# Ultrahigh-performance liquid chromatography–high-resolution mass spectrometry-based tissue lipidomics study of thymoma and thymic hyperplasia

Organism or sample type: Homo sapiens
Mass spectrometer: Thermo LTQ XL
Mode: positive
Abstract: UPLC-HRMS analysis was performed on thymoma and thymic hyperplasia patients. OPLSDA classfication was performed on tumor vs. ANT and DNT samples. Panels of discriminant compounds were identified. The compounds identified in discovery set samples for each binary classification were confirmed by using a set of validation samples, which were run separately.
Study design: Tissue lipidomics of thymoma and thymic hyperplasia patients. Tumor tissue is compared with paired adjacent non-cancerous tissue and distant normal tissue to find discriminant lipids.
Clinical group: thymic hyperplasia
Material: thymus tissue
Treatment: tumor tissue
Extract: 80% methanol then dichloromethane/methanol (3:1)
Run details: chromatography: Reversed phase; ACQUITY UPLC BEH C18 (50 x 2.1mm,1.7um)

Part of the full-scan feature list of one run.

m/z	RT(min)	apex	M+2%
934.808	14.72	4.3e3	-
859.723	14.74	5.1e4	18
719.598	14.74	5.7e3	-
978.828	14.74	5.5e3	-
551.629	14.74	5.4e3	-
1045.847	14.74	4.4e3	-
846.619	14.76	3.8e4	-
640.621	14.76	1.8e4	15
1178.811	14.76	8.2e3	26
600.517	14.76	7.8e3	-
840.687	14.76	7.2e3	-
673.537	14.76	5.1e3	-
1072.796	14.76	4.4e3	-
878.696	14.78	3.8e4	18
598.575	14.78	2.1e4	-
608.595	14.78	1.7e4	-
643.632	14.78	8.5e3	-
938.778	14.78	7.2e3	-
802.664	14.78	6.9e3	-
871.643	14.78	6.5e3	-
934.799	14.78	5.4e3	-
653.652	14.78	5.0e3	-
920.752	14.78	4.6e3	-
125.070	14.78	4.6e3	-
692.652	14.78	4.1e3	-
664.621	14.79	7.0e3	-
949.786	14.79	6.9e3	-
198.712	14.79	4.5e3	-
814.669	14.81	1.3e4	-
829.686	14.81	4.5e3	-
1152.792	14.81	4.5e3	-
872.716	14.83	6.7e4	10
634.611	14.83	4.3e4	-
620.631	14.83	1.4e4	-
550.626	14.83	1.3e4	-
597.598	14.83	1.1e4	-
679.668	14.83	9.1e3	-
776.649	14.83	7.1e3	-
178.037	14.83	4.6e3	-
852.680	14.85	2.4e4	-
619.525	14.85	2.1e4	-
667.506	14.85	1.2e4	-
579.531	14.85	6.8e3	-
946.767	14.85	5.3e3	-
518.454	14.85	4.8e3	-
975.803	14.85	4.4e3	-
635.499	14.85	4.1e3	-
656.580	14.86	3.1e4	-
846.699	14.86	1.9e4	-
1016.756	14.86	6.1e3	-
732.610	14.86	5.7e3	-
540.532	14.86	4.3e3	-
812.694	14.86	3.9e3	-
680.478	14.88	3.3e4	9
666.601	14.88	2.4e4	-
636.626	14.88	1.2e4	-
694.631	14.88	1.0e4	-
948.783	14.88	9.5e3	-
628.548	14.88	9.3e3	-
599.578	14.88	7.1e3	-
831.692	14.88	7.1e3	-
736.539	14.88	6.7e3	-
645.540	14.88	3.9e3	-
684.611	14.90	4.2e4	9
854.697	14.90	2.1e4	-
974.799	14.90	6.4e3	-
990.741	14.90	6.0e3	-
657.583	14.92	9.7e3	-
1153.827	14.92	6.0e3	-
1001.822	14.92	4.7e3	-
824.692	14.92	4.7e3	-
677.690	14.93	2.7e4	-
856.720	14.93	2.7e4	-
1136.798	14.93	1.6e4	22
137.045	14.93	9.2e3	-
580.600	14.93	5.4e3	-
788.613	14.93	4.2e3	-
798.679	14.95	1.7e4	-
904.756	14.95	1.2e4	-
957.790	14.95	1.2e4	-
828.681	14.95	9.5e3	-
830.706	14.97	4.0e4	11
123.055	14.97	3.9e4	-
931.776	14.97	1.4e4	-
679.705	14.97	5.9e3	-
992.843	14.97	4.5e3	-
958.804	14.99	2.6e4	-
744.668	14.99	1.1e4	-
568.564	14.99	9.9e3	-
716.637	14.99	6.3e3	-
956.787	15.00	1.3e4	-
623.641	15.00	5.7e3	-
930.772	15.02	2.1e4	-
902.741	15.02	6.4e3	-
650.633	15.04	3.0e4	-
844.675	15.04	1.4e4	-
800.302	15.04	7.5e3	35
776.266	15.04	6.4e3	-
818.659	15.04	6.2e3	-
560.575	15.04	4.5e3	-
940.794	15.06	4.6e4	-
854.705	15.06	2.5e4	-
974.747	15.06	1.8e4	17
913.764	15.06	1.3e4	-
894.691	15.06	1.2e4	-
803.701	15.06	4.1e3	-
929.760	15.06	4.1e3	-
816.660	15.07	6.4e3	-
847.723	15.07	4.2e3	-
1019.638	15.07	4.1e3	-
885.660	15.09	2.5e4	16
837.678	15.09	1.9e4	-
196.824	15.09	9.0e3	-
198.717	15.09	6.0e3	-
654.636	15.09	4.3e3	-
203.927	15.09	4.2e3	-
634.648	15.11	6.3e4	7
736.643	15.11	3.5e4	11
941.796	15.11	3.0e4	-
828.689	15.11	2.8e4	-
708.611	15.11	1.9e4	-
630.615	15.11	1.7e4	-
682.596	15.11	1.5e4	-
604.600	15.11	9.7e3	-
674.641	15.11	5.8e3	-
198.715	15.11	5.7e3	-
953.647	15.11	5.1e3	-
710.627	15.12	2.6e4	-
762.658	15.12	1.6e4	-
695.690	15.12	8.3e3	-
670.608	15.12	5.6e3	-
644.636	15.12	4.7e3	-
569.567	15.12	4.1e3	-
912.762	15.14	2.6e4	-
482.952	15.14	1.1e4	-
870.691	15.14	1.1e4	-
734.626	15.14	1.1e4	-
805.808	15.14	8.4e3	-
701.568	15.14	5.9e3	-
828.644	15.14	5.7e3	-
808.699	15.14	5.2e3	-
596.595	15.16	3.0e4	-
922.767	15.16	4.5e3	-
684.647	15.16	4.0e3	-
650.643	15.18	2.6e4	10
532.543	15.18	1.2e4	-
950.798	15.18	1.0e4	-
143.154	15.18	9.9e3	-
838.708	15.18	8.1e3	-
802.629	15.21	3.8e4	10
938.777	15.21	1.2e4	-
822.714	15.21	1.2e4	-
934.286	15.21	1.1e4	55
746.626	15.21	8.0e3	-
910.746	15.21	5.9e3	-
753.705	15.21	4.1e3	-
812.695	15.23	4.9e4	-
196.826	15.23	7.9e3	-
240.268	15.23	6.5e3	-
977.817	15.23	4.5e3	-
637.658	15.25	3.1e4	-
560.574	15.25	3.1e4	-
794.683	15.25	1.2e4	-
665.689	15.25	9.2e3	-
786.656	15.25	3.9e3	-
829.713	15.26	3.7e4	14
620.631	15.26	2.2e4	-
586.589	15.26	9.9e3	-
663.673	15.26	8.9e3	-
796.700	15.26	6.7e3	-
577.601	15.26	5.1e3	-
976.812	15.28	5.9e3	-
966.809	15.28	5.7e3	-
964.795	15.28	5.2e3	-
817.713	15.30	2.4e4	10
936.809	15.30	5.2e3	-
932.788	15.32	4.9e4	-
624.626	15.32	2.5e4	-
760.642	15.32	1.9e4	-
906.773	15.32	1.4e4	-
662.641	15.32	8.5e3	-
863.749	15.32	8.3e3	-
874.650	15.32	7.2e3	-
848.730	15.32	4.4e3	-
694.668	15.32	4.2e3	-
958.803	15.33	2.1e4	-
715.584	15.33	1.2e4	-
668.652	15.33	8.6e3	-
294.981	15.33	5.2e3	-
878.740	15.33	4.1e3	-
934.804	15.35	2.9e4	25
904.757	15.35	1.9e4	-
636.627	15.37	3.9e4	-
960.819	15.37	1.9e4	-
681.684	15.37	7.2e3	-
908.788	15.37	6.5e3	-
893.716	15.37	5.3e3	-
880.712	15.39	1.2e4	-
114.065	15.39	6.6e3	-
716.587	15.39	4.7e3	-
945.819	15.39	4.6e3	-
104.758	15.39	4.5e3	-
919.733	15.39	4.1e3	-
101.868	15.40	6.1e3	-
732.829	15.40	4.5e3	-
804.681	15.40	4.0e3	-
647.556	15.42	1.4e4	-
884.850	15.42	1.3e4	24
877.865	15.42	8.2e3	-
929.908	15.42	8.0e3	-
695.537	15.42	6.4e3	-
607.561	15.42	5.0e3	-
879.742	15.42	3.9e3	-
862.746	15.44	1.3e4	-
103.111	15.46	7.9e4	-
684.611	15.46	4.6e4	-
130.086	15.46	1.6e4	-
196.827	15.46	7.6e3	-
712.643	15.47	4.9e4	8
602.584	15.47	6.5e3	-
774.657	15.47	5.8e3	-
608.631	15.49	5.7e3	-
198.716	15.49	5.2e3	-
679.705	15.51	2.6e4	-
710.627	15.51	2.4e4	-
874.320	15.51	1.9e4	66
194.060	15.51	6.3e3	-
158.117	15.51	5.1e3	-
256.175	15.51	4.9e3	-
846.692	15.51	4.9e3	-
969.827	15.51	4.4e3	-
228.149	15.51	4.1e3	-
736.643	15.53	5.7e4	-
738.659	15.53	3.6e4	10
886.746	15.53	1.5e4	-
859.855	15.53	1.0e4	-
833.841	15.54	3.7e4	14
1177.808	15.54	1.2e4	26
872.707	15.54	9.0e3	-
464.371	15.54	5.5e3	-
198.718	15.54	4.6e3	-
922.722	15.56	4.3e3	-
790.689	15.58	3.5e4	-
980.274	15.58	1.3e4	74
676.657	15.58	8.3e3	-
968.824	15.58	5.7e3	-
837.734	15.58	4.3e3	-
695.700	15.60	2.8e4	-
762.658	15.60	2.2e4	-
844.731	15.60	1.1e4	-
632.631	15.60	6.3e3	-
144.065	15.60	5.5e3	-
967.812	15.60	4.5e3	-
898.720	15.60	4.0e3	-
816.705	15.61	4.4e4	9
788.674	15.61	3.3e4	-
744.651	15.61	2.4e4	10
699.593	15.61	1.9e4	12
577.600	15.61	8.0e3	-
312.016	15.61	4.6e3	-
560.574	15.63	6.0e4	5
665.689	15.63	2.1e4	-
586.590	15.63	1.4e4	-
240.268	15.63	9.8e3	-
960.818	15.65	1.4e4	-
691.704	15.65	8.0e3	-
850.745	15.65	4.4e3	-
880.757	15.65	3.9e3	-
830.660	15.67	1.0e4	-
836.731	15.67	6.5e3	-
824.730	15.67	6.3e3	-
842.720	15.68	2.9e4	-
814.689	15.68	2.6e4	-
724.642	15.68	1.1e4	-
223.148	15.68	8.9e3	-
895.732	15.68	4.7e3	-
921.748	15.68	4.4e3	-
318.942	15.68	4.4e3	-
855.738	15.68	4.1e3	-
698.627	15.70	5.8e3	-
272.937	15.72	5.9e3	-
881.757	15.72	5.2e3	-
198.719	15.72	4.7e3	-
864.762	15.74	1.3e4	-
238.094	15.74	1.2e4	-
962.835	15.74	7.6e3	-
101.868	15.74	5.8e3	-
760.859	15.74	5.1e3	-
158.963	15.74	4.8e3	-
725.645	15.74	4.3e3	-
896.735	15.74	4.1e3	-
588.605	15.76	1.9e4	-
138.054	15.76	9.6e3	-
751.661	15.76	6.9e3	-
876.762	15.76	4.0e3	-
103.122	15.79	1.3e4	-
652.657	15.79	4.6e3	-
1054.801	15.79	4.1e3	-
750.658	15.81	1.5e4	-
802.689	15.81	9.1e3	-
905.897	15.81	6.2e3	-
869.740	15.81	5.4e3	-
970.840	15.81	4.9e3	-
198.710	15.81	4.1e3	-
841.709	15.81	4.1e3	-
866.720	15.83	7.7e3	-
664.657	15.83	5.6e3	-
932.822	15.83	4.0e3	-
948.339	15.84	2.7e4	58
894.753	15.84	1.1e4	-
920.768	15.86	3.5e4	16
892.736	15.86	2.7e4	-
102.369	15.86	1.2e4	-
840.705	15.86	7.6e3	-
776.673	15.88	9.1e3	-
868.736	15.88	8.2e3	-
1179.825	15.88	6.7e3	35
1030.803	15.88	5.9e3	-
946.840	15.90	2.6e4	23
196.824	15.90	7.4e3	-
1054.292	15.90	6.7e3	82
740.674	15.91	6.4e4	9
712.643	15.91	5.4e4	8
920.825	15.91	4.5e4	-
892.793	15.91	2.8e4	28
757.631	15.91	5.2e3	-
352.247	15.91	4.7e3	-
743.614	15.91	4.6e3	-
116.143	15.93	5.8e4	-
861.871	15.93	2.2e4	16
325.219	15.93	9.1e3	-
866.778	15.95	7.4e3	-
769.627	15.95	5.1e3	-
838.747	15.95	4.5e3	-
196.826	15.97	7.8e3	-
631.619	15.97	6.1e3	-
878.754	15.97	4.8e3	-
198.716	15.97	4.0e3	-
221.060	15.98	2.6e4	-
918.750	16.02	1.2e4	25
821.659	16.02	1.0e4	-
145.169	16.04	6.2e4	-
103.130	16.04	3.1e4	-
726.658	16.04	1.1e4	-
678.673	16.04	4.0e3	-
171.149	16.06	4.5e4	-
118.122	16.06	4.3e3	-
588.606	16.07	2.3e4	-
693.721	16.07	9.6e3	-
878.777	16.07	5.2e3	-
852.762	16.07	3.9e3	-
102.125	16.09	7.4e3	-
847.677	16.09	4.3e3	-
378.999	16.11	8.4e3	-
873.691	16.11	6.3e3	-
908.746	16.13	1.1e4	-
782.709	16.13	4.8e3	-
102.533	16.14	4.6e4	-
944.767	16.14	2.8e4	-
102.645	16.14	2.7e4	-
899.706	16.14	1.6e4	20
880.715	16.14	1.4e4	-
915.679	16.14	9.3e3	-
1082.831	16.14	7.4e3	-
752.674	16.16	4.4e4	5
1022.357	16.16	2.2e4	70
972.797	16.16	1.9e4	26
884.750	16.16	6.1e3	46
110.483	16.16	5.8e3	-
779.693	16.18	2.8e4	-
856.720	16.18	5.8e3	-
1129.314	16.18	4.8e3	75
912.761	16.18	4.0e3	-
829.704	16.20	3.0e4	12
892.772	16.20	2.1e4	-
1058.831	16.20	8.0e3	-
680.688	16.20	4.8e3	-
324.216	16.21	7.2e4	-
280.162	16.21	2.3e4	-
802.762	16.21	8.8e3	-
847.819	16.21	8.6e3	-
778.690	16.23	7.6e4	-
116.143	16.23	6.1e4	-
184.169	16.23	1.7e4	-
858.751	16.23	9.0e3	-
948.855	16.23	6.6e3	-
922.840	16.23	5.2e3	-
804.705	16.25	3.8e4	-
832.736	16.25	3.6e4	-
830.721	16.27	1.0e4	-
882.752	16.27	9.2e3	-
910.784	16.27	7.9e3	-
196.828	16.27	7.7e3	-
974.814	16.28	2.2e4	13
856.735	16.28	1.3e4	-
884.768	16.28	1.0e4	-
892.792	16.28	7.7e3	-
771.643	16.28	5.1e3	-
158.964	16.28	5.0e3	-
740.675	16.30	7.3e4	8
